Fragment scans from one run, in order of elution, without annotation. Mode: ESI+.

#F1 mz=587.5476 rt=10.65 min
Product m/z	intensity
587.5442	1000
216.9188	199
147.0120	159
80.9473	128
158.9644	102
165.0877	90
190.0250	83
90.9797	79
295.8945	79
350.9893	78

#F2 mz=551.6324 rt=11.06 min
Product m/z	intensity
218.9190	1000
494.5611	945
216.9249	862
233.0233	752
300.8449	652
551.6347	633
190.0286	624
101.0728	615
190.0094	615
280.8319	606

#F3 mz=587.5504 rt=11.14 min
Product m/z	intensity
587.5493	1000
158.9684	180
216.9216	156
233.0236	123
190.9232	105
252.9003	103
175.0294	101
295.8861	101
285.2906	97
231.0613	94

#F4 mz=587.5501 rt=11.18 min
Product m/z	intensity
587.5527	1000
218.9118	126
133.9975	117
176.0733	111
98.1015	109
101.9904	100
216.9261	96
189.0219	93
521.4183	93
105.0362	90

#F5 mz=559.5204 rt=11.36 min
Product m/z	intensity
559.5250	1000
158.9635	439
147.0164	235
176.0625	231
218.9158	193
226.9520	166
126.1136	162
214.1290	153
216.9220	153
160.0298	144

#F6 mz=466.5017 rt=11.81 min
Product m/z	intensity
466.5005	1000
242.2482	371
176.0652	148
88.0747	142
214.2151	125
121.1061	95
303.0850	93
268.3298	91
272.2878	91
211.2191	88

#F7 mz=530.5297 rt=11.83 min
Product m/z	intensity
530.5291	1000
226.9507	674
158.9618	213
90.9759	204
256.8268	175
272.9800	170
210.0562	168
80.9474	166
147.8605	163
339.1718	163

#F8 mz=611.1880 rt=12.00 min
Product m/z	intensity
355.0719	1000
239.0950	565
299.0578	545
285.0099	393
216.9200	273
356.0670	229
419.0015	224
195.9691	185
167.0558	181
267.0000	165

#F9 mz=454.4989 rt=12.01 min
Product m/z	intensity
454.4964	1000
452.5205	589
216.9212	269
429.2243	156
290.0244	150
176.0638	135
164.0839	133
184.8903	131
86.9475	129
168.0369	129

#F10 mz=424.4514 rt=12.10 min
Product m/z	intensity
424.4494	1000
365.1412	203
122.0193	161
200.1994	161
88.0760	159
165.0091	147
161.9590	136
354.3653	136
154.9380	131
191.1041	131

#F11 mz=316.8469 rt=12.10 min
Product m/z	intensity
173.1065	1000
104.0095	753
199.1035	753
151.0897	729
315.2359	729
256.8127	694
198.1229	682
258.1653	682
229.1128	659
190.0914	647

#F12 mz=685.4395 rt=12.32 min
Product m/z	intensity
685.4407	1000
218.9139	141
216.9204	114
208.8863	92
445.0260	88
348.9609	84
180.1075	79
553.3291	77
556.1173	69
135.0096	66

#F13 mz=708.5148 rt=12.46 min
Product m/z	intensity
551.3297	1000
607.3915	863
663.4566	489
664.4592	395
495.2697	391
608.3969	384
552.3318	234
609.3978	193
553.3365	136
496.2700	120

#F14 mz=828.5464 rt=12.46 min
Product m/z	intensity
166.0967	1000
165.1109	288
216.9226	175
167.0951	169
164.0981	122
124.0912	110
163.0980	105
233.0320	92
680.8894	84
226.9529	80

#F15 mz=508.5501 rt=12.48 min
Product m/z	intensity
508.5499	1000
176.0625	76
256.2664	67
284.2928	55
177.0751	51
80.9511	48
206.8904	44
139.1082	43
162.9989	43
103.0978	42

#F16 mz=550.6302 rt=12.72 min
Product m/z	intensity
550.6328	1000
218.9167	184
162.9968	152
209.1150	150
264.8984	130
203.0934	128
219.0503	118
296.1031	118
230.9833	115
176.0687	113

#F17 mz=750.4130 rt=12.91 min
Product m/z	intensity
709.3813	1000
226.9498	744
710.3792	613
711.3882	500
412.8581	320
420.8916	296
422.8818	274
218.9212	259
80.9471	219
345.9255	216

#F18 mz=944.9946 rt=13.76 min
Product m/z	intensity
945.0035	1000
721.6085	649
132.9890	622
738.7870	622
785.6790	622
803.5150	622
940.9526	622
832.9117	568
867.9125	554
738.6465	541

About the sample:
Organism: Homo sapiens
MS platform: maXis
Preparation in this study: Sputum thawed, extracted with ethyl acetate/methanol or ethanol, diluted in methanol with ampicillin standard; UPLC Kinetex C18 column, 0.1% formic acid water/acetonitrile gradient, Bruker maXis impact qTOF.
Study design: Cross-sectional and some longitudinal sputum samples from adult patients were profiled by untargeted LC-MS/MS to relate sputum metabolome to disease severity and microbiome. Samples were extracted with ethyl acetate/methanol and with ethanol.
Method: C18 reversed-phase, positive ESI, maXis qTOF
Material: mouth rinse
Title: Cross Sectional CF Sputum Samples
